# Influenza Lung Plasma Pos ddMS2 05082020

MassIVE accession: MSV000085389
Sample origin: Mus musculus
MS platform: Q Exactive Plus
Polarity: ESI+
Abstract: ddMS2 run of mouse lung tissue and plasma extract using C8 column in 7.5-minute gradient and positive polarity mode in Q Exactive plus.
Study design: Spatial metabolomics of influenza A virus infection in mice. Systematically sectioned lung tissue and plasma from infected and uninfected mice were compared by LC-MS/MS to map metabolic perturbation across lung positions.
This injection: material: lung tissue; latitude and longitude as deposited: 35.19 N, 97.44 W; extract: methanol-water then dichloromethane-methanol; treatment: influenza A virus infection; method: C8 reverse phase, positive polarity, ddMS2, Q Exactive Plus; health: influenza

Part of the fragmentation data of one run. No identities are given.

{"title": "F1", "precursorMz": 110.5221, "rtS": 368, "mz": [87.0048, 88.0049, 97.0102, 77.9995, 96.0100, 72.9379, 99.0142, 90.9484, 56.9657, 78.9996, 60.0453, 68.9940, 108.9589, 79.0185], "height": [100, 40, 19, 15, 10, 5, 3, 3, 2, 2, 1, 1, 1, 1]}

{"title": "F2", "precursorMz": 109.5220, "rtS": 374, "mz": [87.0048, 77.9996, 96.0100, 86.0072, 72.9379, 90.9484], "height": [100, 15, 11, 3, 3, 2]}

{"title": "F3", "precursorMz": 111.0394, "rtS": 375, "mz": [88.0050, 97.0102, 87.0048, 56.9657, 78.9995, 60.0453, 106.0153, 79.0186, 77.9995, 99.0146, 100.0121, 96.0100, 77.0136, 83.0613], "height": [100, 54, 10, 6, 5, 3, 2, 2, 2, 2, 2, 1, 1, 1]}

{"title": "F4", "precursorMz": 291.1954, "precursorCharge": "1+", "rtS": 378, "mz": [291.1951, 249.1857, 267.8817, 84.9607, 233.1544, 222.9015, 285.8930], "height": [100, 100, 32, 24, 23, 9, 7]}

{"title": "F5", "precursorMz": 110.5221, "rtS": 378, "mz": [87.0048, 88.0049, 77.9995, 97.0102, 96.0100, 72.9379, 99.0140, 90.9484, 108.9589, 68.9941], "height": [100, 23, 16, 10, 10, 5, 3, 3, 1, 1]}

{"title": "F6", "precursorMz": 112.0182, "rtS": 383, "mz": [89.0027, 98.0080, 70.9427, 88.9532, 88.0050, 79.9972, 97.0102, 107.0131, 95.0247, 112.0182, 84.0817, 100.0143, 77.0137, 59.9311, 56.9656, 100.9579], "height": [100, 55, 14, 5, 5, 4, 3, 3, 2, 2, 2, 2, 2, 1, 1, 1]}

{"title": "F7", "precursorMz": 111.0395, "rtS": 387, "mz": [88.0049, 97.0102, 87.0048, 78.9995, 56.9657, 106.0155, 99.0145, 60.0452, 77.9995, 57.9356, 79.0186, 77.0135, 83.0612, 98.9622], "height": [100, 48, 13, 4, 4, 2, 2, 2, 2, 1, 1, 1, 1, 1]}

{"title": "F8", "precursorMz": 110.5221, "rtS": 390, "mz": [87.0048, 88.0049, 77.9995, 97.0102, 96.0100, 72.9379, 90.9484, 99.0142, 108.9589, 68.9941], "height": [100, 22, 16, 11, 9, 5, 3, 2, 1, 1]}

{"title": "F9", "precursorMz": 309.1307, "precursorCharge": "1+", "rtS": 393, "mz": [309.1316, 257.8768, 59.9312, 285.8723, 70.9827, 113.9645, 159.9689, 115.0396, 297.8732, 280.8945, 67.0551, 57.0709, 69.0709, 141.9589], "height": [100, 14, 12, 10, 9, 8, 7, 6, 5, 5, 4, 4, 4, 4]}

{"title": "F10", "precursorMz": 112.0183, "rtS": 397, "mz": [89.0027, 98.0080, 70.9427, 88.9532, 88.0051, 97.0104, 79.9971, 107.0132, 84.0815, 95.0245, 77.0136, 59.9310, 101.0119], "height": [100, 58, 28, 10, 6, 4, 4, 2, 2, 2, 2, 1, 1]}

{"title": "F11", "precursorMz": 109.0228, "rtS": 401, "mz": [86.0071, 77.0019, 95.0124, 67.0551, 81.0707, 74.9984, 88.9531, 70.9426, 98.0141, 79.0549, 71.9409, 65.9932], "height": [100, 16, 11, 10, 4, 4, 2, 2, 2, 2, 2, 1]}

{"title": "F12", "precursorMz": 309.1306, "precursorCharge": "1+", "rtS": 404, "mz": [309.1313, 257.8783, 285.8703, 70.9817, 113.9647, 59.9312, 85.0291, 84.9607, 69.0707, 67.0552, 72.9380, 238.2906, 97.1017, 115.0395, 81.0706, 83.0858], "height": [100, 18, 14, 12, 11, 11, 10, 7, 7, 7, 7, 6, 6, 6, 6, 5]}

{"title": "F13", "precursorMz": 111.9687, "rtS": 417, "mz": [89.0027, 98.0079, 70.9426, 88.9531, 88.0049, 111.9690, 97.0102, 79.9972, 95.0247, 107.0132, 84.0815, 68.0503, 56.9657, 70.0660, 106.9635, 59.9311, 77.0136, 84.0451, 68.0084], "height": [100, 56, 33, 13, 10, 5, 4, 4, 3, 3, 2, 2, 1, 1, 1, 1, 1, 1, 1]}

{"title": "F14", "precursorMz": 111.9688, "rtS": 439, "mz": [89.0027, 98.0079, 70.9426, 88.9530, 88.0050, 97.0102, 111.9690, 79.9973, 84.0814, 95.0246, 107.0132, 84.0452, 56.9658, 77.0136, 68.0504, 56.0503, 106.9635, 59.9311, 94.0659, 94.0294, 69.0454, 67.0550], "height": [100, 59, 26, 13, 9, 5, 4, 3, 3, 3, 3, 2, 2, 2, 2, 2, 2, 1, 1, 1, 1, 1]}
